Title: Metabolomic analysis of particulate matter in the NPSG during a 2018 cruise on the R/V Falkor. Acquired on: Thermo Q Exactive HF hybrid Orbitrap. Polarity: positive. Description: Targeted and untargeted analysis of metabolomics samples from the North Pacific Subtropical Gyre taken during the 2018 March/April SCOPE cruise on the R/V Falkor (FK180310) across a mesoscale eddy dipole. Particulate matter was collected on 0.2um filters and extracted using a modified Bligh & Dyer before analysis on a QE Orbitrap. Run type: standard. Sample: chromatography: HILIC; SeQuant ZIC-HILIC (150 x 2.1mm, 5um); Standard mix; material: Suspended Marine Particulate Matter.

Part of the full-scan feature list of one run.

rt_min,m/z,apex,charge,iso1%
9.61,111.067,4.6e4,-,-
9.63,145.001,1.8e5,-,-
9.63,294.885,9.7e4,-,-
9.63,189.123,9.6e4,-,-
9.63,238.924,6.1e4,-,-
9.63,296.882,5.8e4,-,-
9.63,107.016,5.4e4,-,-
9.64,259.987,1.9e5,-,-
9.64,119.988,1.1e5,-,-
9.64,234.974,8.6e4,-,-
9.64,220.957,6.6e4,-,-
9.64,191.111,5.7e4,-,-
9.66,90.526,4.4e4,-,-
9.66,84.056,4.3e4,-,-
9.67,261.984,6.8e4,-,-
9.69,216.963,2.2e5,-,-
9.69,218.960,1.8e5,-,-
9.69,144.004,1.7e5,-,-
9.69,185.031,1.5e5,-,-
9.69,157.970,1.2e5,-,-
9.69,317.134,8.3e4,-,-
9.69,159.968,7.7e4,-,-
9.69,232.941,7.7e4,-,-
9.69,175.981,7.4e4,-,-
9.69,274.954,7.0e4,-,-
9.69,286.976,6.5e4,-,-
9.69,163.012,5.7e4,-,-
9.69,151.148,5.0e4,-,-
9.69,168.102,5.0e4,-,-
9.69,152.107,4.9e4,-,-
9.69,290.269,4.9e4,-,-
9.69,114.103,4.4e4,-,-
9.69,177.091,4.3e4,-,-
9.69,85.077,3.9e4,-,-
9.69,97.040,3.8e4,-,-
9.70,186.028,2.2e5,-,-
9.70,257.989,1.9e5,-,-
9.70,214.975,1.6e5,-,-
9.70,242.987,1.3e5,-,-
9.70,217.007,9.8e4,-,-
9.70,258.985,8.4e4,-,-
9.70,216.972,7.1e4,-,-
9.70,276.950,6.6e4,-,-
9.70,244.984,6.1e4,-,-
9.70,173.948,5.8e4,-,-
9.70,98.985,5.6e4,-,-
9.70,162.015,5.2e4,-,-
9.70,234.938,5.1e4,-,-
9.70,112.087,4.6e4,-,-
9.70,119.090,4.3e4,-,-
9.72,242.020,1.7e5,-,-
9.72,256.987,1.3e5,-,-
9.72,242.051,1.3e5,-,-
9.72,202.992,1.0e5,-,-
9.72,219.005,7.2e4,-,-
9.72,376.233,6.4e4,-,-
9.72,241.025,5.9e4,-,-
9.72,114.055,5.9e4,-,-
9.72,195.088,5.7e4,-,-
9.72,136.076,4.5e4,-,-
9.73,164.092,6.8e4,-,-
9.73,301.165,6.0e4,-,-
9.73,237.149,5.7e4,-,-
9.75,292.139,7.0e4,-,-
9.75,139.972,5.7e4,-,-
9.75,117.102,5.4e4,-,-
9.75,83.086,4.2e4,-,-
9.76,98.060,2.1e5,-,-
9.76,144.065,1.5e5,-,-
9.76,241.107,9.1e4,-,-
9.76,348.202,7.9e4,-,-
9.76,164.107,6.5e4,-,-
9.76,135.117,6.5e4,-,-
9.76,203.092,5.7e4,-,-
9.76,73.065,4.9e4,-,-
9.76,173.092,4.7e4,-,-
9.78,160.097,7.7e4,-,-
9.78,257.138,7.5e4,-,-
9.78,173.081,7.4e4,-,-
9.78,398.968,6.7e4,-,-
9.78,73.077,6.5e4,-,-
9.78,150.027,5.3e4,-,-
9.78,153.074,4.9e4,-,-
9.78,277.199,4.9e4,-,-
9.78,183.161,4.7e4,-,-
9.79,292.175,1.3e5,-,-
9.79,175.108,1.3e5,-,-
9.79,186.160,1.1e5,-,-
9.79,146.081,1.1e5,-,-
9.79,247.129,1.1e5,-,-
9.79,167.071,1.0e5,-,-
9.79,138.028,9.5e4,-,-
9.79,243.123,9.4e4,-,-
9.79,95.049,9.1e4,-,-
9.79,131.070,7.5e4,-,-
9.79,157.028,7.4e4,-,-
9.79,111.067,7.1e4,-,-
9.79,273.133,6.8e4,-,-
9.79,279.159,6.6e4,-,-
9.79,267.159,6.4e4,-,-
9.79,244.118,6.1e4,-,-
9.79,172.116,6.0e4,-,-
9.79,253.180,6.0e4,-,-
9.79,187.144,5.8e4,-,-
9.79,218.102,5.5e4,-,-
9.79,350.217,5.5e4,-,-
9.79,396.037,5.3e4,-,-
9.79,243.016,5.1e4,-,-
9.79,269.175,5.1e4,-,-
9.79,195.077,5.0e4,-,-
9.79,341.196,4.5e4,-,-
9.79,100.087,4.2e4,-,-
9.79,224.128,4.0e4,-,-
9.79,216.123,4.0e4,-,-
9.81,324.202,8.2e4,-,-
9.81,229.107,7.1e4,-,-
9.81,143.070,6.9e4,-,-
9.81,172.097,4.9e4,-,-
9.81,144.052,4.7e4,-,-
9.81,130.097,3.9e4,-,-
9.82,269.138,7.4e4,-,-
9.82,179.037,7.1e4,-,-
9.82,156.991,6.8e4,-,-
9.82,183.036,6.8e4,-,-
9.82,276.181,6.1e4,-,-
9.82,222.149,5.7e4,-,-
9.84,264.144,1.2e5,-,-
9.84,255.123,8.2e4,-,-
9.84,170.089,7.3e4,-,-
9.84,498.950,7.0e4,-,-
9.84,454.961,6.2e4,-,-
9.84,165.128,6.0e4,-,-
9.84,246.134,5.3e4,-,-
9.84,179.143,5.2e4,-,-
9.84,119.090,5.1e4,-,-
9.84,503.912,5.0e4,-,-
9.85,392.228,6.6e4,-,-
9.85,152.107,5.7e4,-,-
9.85,284.295,5.2e4,-,-
9.85,105.074,4.7e4,-,-
9.85,135.102,4.5e4,-,-
9.87,122.072,6.5e4,-,-
9.88,188.092,1.2e5,-,-
9.88,306.155,6.1e4,-,-
9.90,131.118,1.7e5,-,-
9.90,137.056,8.5e4,-,-
9.90,239.164,7.6e4,-,-
9.90,88.051,6.7e4,-,-
9.90,241.155,6.4e4,-,-
9.90,107.050,6.3e4,-,-
9.90,328.978,6.2e4,-,-
9.90,168.102,5.6e4,-,-
9.90,227.288,5.4e4,-,-
9.90,185.154,5.2e4,-,-
9.90,199.133,5.2e4,-,-
9.90,242.139,4.7e4,-,-
9.90,228.019,4.5e4,-,-
9.91,123.007,7.1e4,-,-
9.91,244.154,6.6e4,-,-
9.91,84.045,5.7e4,-,-
9.91,106.038,5.1e4,-,-
9.91,140.107,4.4e4,-,-
9.93,185.026,1.2e5,-,-
9.93,83.039,7.5e4,-,-
9.93,207.018,7.1e4,-,-
9.93,137.060,6.4e4,-,-
9.93,329.964,5.1e4,-,-
9.93,542.940,4.9e4,-,-
9.93,115.095,4.5e4,-,-
9.93,84.056,4.2e4,-,-
9.94,185.081,1.3e5,-,-
9.94,437.997,1.1e5,-,-
9.94,279.001,7.2e4,-,-
9.94,177.127,6.5e4,-,-
9.94,257.102,5.8e4,-,-
9.94,152.082,5.4e4,-,-
9.94,153.077,4.6e4,-,-
9.94,96.958,4.5e4,-,-
9.96,236.113,6.5e4,-,-
9.96,336.326,5.8e4,-,-
9.96,364.196,5.6e4,-,-
9.96,320.170,5.4e4,-,-
9.96,166.083,5.3e4,-,-
9.96,438.998,5.3e4,-,-
9.96,354.940,5.1e4,-,-
9.96,122.968,5.0e4,-,-
9.96,266.160,4.9e4,-,-
9.97,158.081,2.3e5,-,-
9.97,396.970,1.4e5,-,-
9.97,201.112,1.1e5,-,-
9.97,232.119,8.4e4,-,-
9.97,197.995,7.6e4,-,-
9.97,285.030,6.2e4,-,-
9.97,382.244,5.4e4,-,-
9.97,209.154,5.2e4,-,-
9.97,218.003,4.9e4,-,-
9.99,63.064,1.9e5,-,-
9.99,191.103,1.1e5,-,-
9.99,392.288,6.4e4,-,-
9.99,332.207,5.8e4,-,-
10.00,192.087,2.1e5,-,-
10.00,246.110,1.8e5,-,-
10.00,318.112,1.3e5,-,-
10.00,406.153,8.8e4,-,-
10.00,122.547,7.0e4,-,-
10.00,230.090,6.4e4,-,-
10.00,85.065,5.6e4,-,-
10.00,172.097,5.2e4,-,-
10.02,180.073,1.9e5,-,-
10.02,166.071,1.7e5,-,-
10.02,84.081,5.1e4,-,-
10.02,163.033,5.0e4,-,-
10.02,114.055,4.1e4,-,-
10.03,95.050,9.2e4,-,-
10.03,396.037,7.5e4,-,-
10.03,99.041,6.1e4,-,-
10.03,273.133,6.1e4,-,-
10.03,309.041,5.4e4,-,-
10.03,366.212,4.1e4,-,-
10.05,235.913,1.2e5,-,-
10.05,83.536,1.1e5,-,-
10.05,364.233,6.7e4,-,-
10.05,271.110,6.6e4,-,-
10.05,128.071,6.2e4,-,-
10.05,256.263,5.2e4,-,-
10.05,647.883,5.2e4,-,-
10.05,128.082,5.1e4,-,-
10.05,225.148,4.3e4,-,-
10.06,306.191,8.4e4,-,-
10.06,161.096,6.0e4,-,-
10.06,502.915,5.6e4,-,-
10.06,139.087,4.2e4,-,-
10.08,258.134,6.2e4,-,-
10.08,227.290,5.5e4,-,-
10.08,98.069,5.1e4,-,-
10.08,124.025,4.5e4,-,-
10.09,250.128,2.5e5,-,-
10.09,210.076,2.1e5,-,-
10.09,169.134,6.3e4,-,-
10.09,163.112,5.6e4,-,-
10.09,151.035,5.5e4,-,-
10.09,354.978,5.0e4,-,-
10.09,142.035,4.4e4,-,-
10.11,111.069,2.3e5,-,-
10.11,115.087,1.6e5,-,-
10.11,194.077,1.2e5,-,-
10.11,214.107,8.0e4,-,-
10.11,340.035,6.6e4,-,-
10.11,64.016,6.1e4,-,-
10.11,96.081,5.7e4,-,-
10.11,343.054,5.7e4,-,-
10.11,112.085,5.6e4,-,-
10.11,243.016,5.5e4,-,-
10.11,255.087,4.7e4,-,-
10.12,285.170,6.8e4,-,-
10.14,197.096,1.5e5,-,-
10.14,133.101,5.9e4,-,-
10.14,242.115,5.9e4,-,-
10.14,172.133,4.3e4,-,-
10.15,202.180,4.3e4,-,-
10.17,542.940,5.9e4,-,-
10.17,203.092,5.5e4,-,-
10.17,234.097,5.2e4,-,-
10.17,302.160,4.5e4,-,-
10.17,108.081,4.5e4,-,-
10.18,132.066,1.5e5,-,-
10.18,148.043,1.4e5,-,-
10.18,294.155,8.5e4,-,-
10.18,155.029,7.6e4,-,-
10.18,218.102,6.1e4,-,-
10.18,290.269,5.3e4,-,-
10.18,105.074,4.9e4,-,-
10.18,350.181,4.9e4,-,-
10.18,85.065,4.8e4,-,-
10.18,147.113,4.5e4,-,-
10.18,231.123,4.4e4,-,-
10.18,228.131,4.0e4,-,-
10.18,143.107,3.9e4,-,-
10.20,503.912,6.0e4,-,-
10.20,236.095,5.5e4,-,-
10.20,147.117,4.3e4,-,-
10.21,151.062,7.9e4,-,-
10.21,130.098,4.9e4,-,-
10.23,314.997,2.4e5,-,-
10.23,111.092,2.2e5,-,-
10.23,129.066,1.5e5,-,-
10.23,126.103,1.2e5,-,-
10.23,103.087,1.1e5,-,-
10.23,140.082,7.2e4,-,-
10.23,142.007,7.0e4,-,-
10.23,321.106,5.9e4,-,-
10.23,99.041,5.3e4,-,-
10.23,106.038,5.0e4,-,-
10.23,502.915,4.9e4,-,-
10.23,97.040,4.0e4,-,-
10.23,85.077,3.9e4,-,-
10.24,221.023,8.1e4,-,-
10.24,122.968,5.3e4,-,-
10.24,499.951,4.4e4,-,-
10.24,153.128,4.2e4,-,-
10.26,172.116,4.2e4,-,-
10.29,222.149,5.5e4,-,-
10.29,137.060,5.4e4,-,-
10.29,179.143,5.0e4,-,-
10.29,113.096,4.7e4,-,-
10.29,212.074,3.6e4,-,-
10.30,257.102,5.5e4,-,-
10.30,142.048,4.9e4,-,-
10.30,112.084,4.6e4,-,-
10.30,100.087,4.3e4,-,-
10.30,185.154,4.0e4,-,-
10.30,128.118,3.8e4,-,-
10.32,195.069,2.4e5,-,-
10.32,102.034,2.2e5,-,-
10.32,220.118,2.2e5,-,-
10.32,352.980,1.1e5,-,-
10.32,147.984,7.5e4,-,-
10.32,180.052,5.7e4,-,-
10.32,143.107,5.7e4,-,-
10.32,134.081,4.8e4,-,-
10.32,165.128,4.4e4,-,-
10.32,175.112,3.4e4,-,-
10.33,83.039,4.8e4,-,-
10.33,227.289,4.3e4,-,-
10.35,189.018,5.5e4,-,-
10.35,209.154,4.7e4,-,-
10.36,269.138,6.5e4,-,-
10.39,84.056,4.0e4,-,-
10.41,230.044,9.7e4,-,-
10.41,309.041,3.7e4,-,-
10.42,202.108,9.7e4,-,-
10.42,245.139,4.8e4,-,-
10.42,294.155,3.8e4,-,-
10.44,218.139,1.4e5,-,-
10.44,130.047,1.4e5,-,-
10.44,332.075,1.2e5,-,-
10.44,500.949,5.5e4,-,-
10.44,256.263,5.2e4,-,-
10.44,167.050,5.1e4,-,-
10.44,110.027,4.9e4,-,-
10.44,328.978,4.5e4,-,-
10.44,115.095,4.5e4,-,-
10.44,152.107,4.4e4,-,-
10.44,142.035,4.4e4,-,-
10.44,107.050,4.2e4,-,-
10.44,244.118,4.0e4,-,-
10.44,228.232,4.0e4,-,-
10.44,106.038,3.8e4,-,-
10.45,125.020,1.6e5,-,-
10.45,183.036,7.2e4,-,-
10.45,131.034,5.2e4,-,-
10.45,290.269,5.1e4,-,-
10.45,647.884,4.2e4,-,-
10.45,115.123,4.0e4,-,-
10.45,290.196,3.8e4,-,-
10.47,120.066,9.9e4,-,-
10.47,122.969,9.5e4,-,-
10.47,165.064,7.5e4,-,-
10.47,85.077,4.6e4,-,-
10.48,292.139,5.0e4,-,-
10.48,229.107,4.4e4,-,-
10.48,172.116,3.9e4,-,-
10.50,280.139,9.2e4,-,-
10.50,276.075,8.8e4,-,-
10.50,143.067,8.0e4,-,-
10.50,336.326,5.4e4,-,-
10.50,122.689,4.8e4,-,-
10.50,258.134,4.6e4,-,-
10.51,192.069,1.6e5,-,-
10.51,123.965,6.3e4,-,-
10.51,123.111,6.0e4,-,-
10.51,169.134,4.6e4,-,-
10.51,83.050,4.5e4,-,-
10.51,124.025,4.5e4,-,-
10.51,439.994,4.4e4,-,-
10.53,250.111,1.1e5,-,-
10.53,164.107,5.6e4,-,-
10.53,180.102,5.2e4,-,-
10.53,239.164,4.6e4,-,-
10.53,341.196,3.5e4,-,-
10.54,188.092,5.6e4,-,-
10.54,320.170,5.3e4,-,-
10.54,147.117,3.9e4,-,-
10.56,363.140,7.0e4,-,-
10.56,214.107,5.0e4,-,-
10.56,185.154,4.9e4,-,-
10.56,284.295,4.6e4,-,-
10.56,120.033,4.6e4,-,-
10.56,302.196,4.3e4,-,-
10.56,269.175,4.1e4,-,-
10.56,179.143,4.0e4,-,-
10.56,108.081,3.7e4,-,-
10.57,73.532,1.8e5,-,-
10.57,265.074,6.3e4,-,-
10.57,168.102,3.8e4,-,-
10.59,207.073,5.6e4,-,-
10.59,151.148,5.4e4,-,-
10.59,153.074,4.8e4,-,-
10.59,128.118,4.2e4,-,-
10.60,647.884,3.9e4,-,-
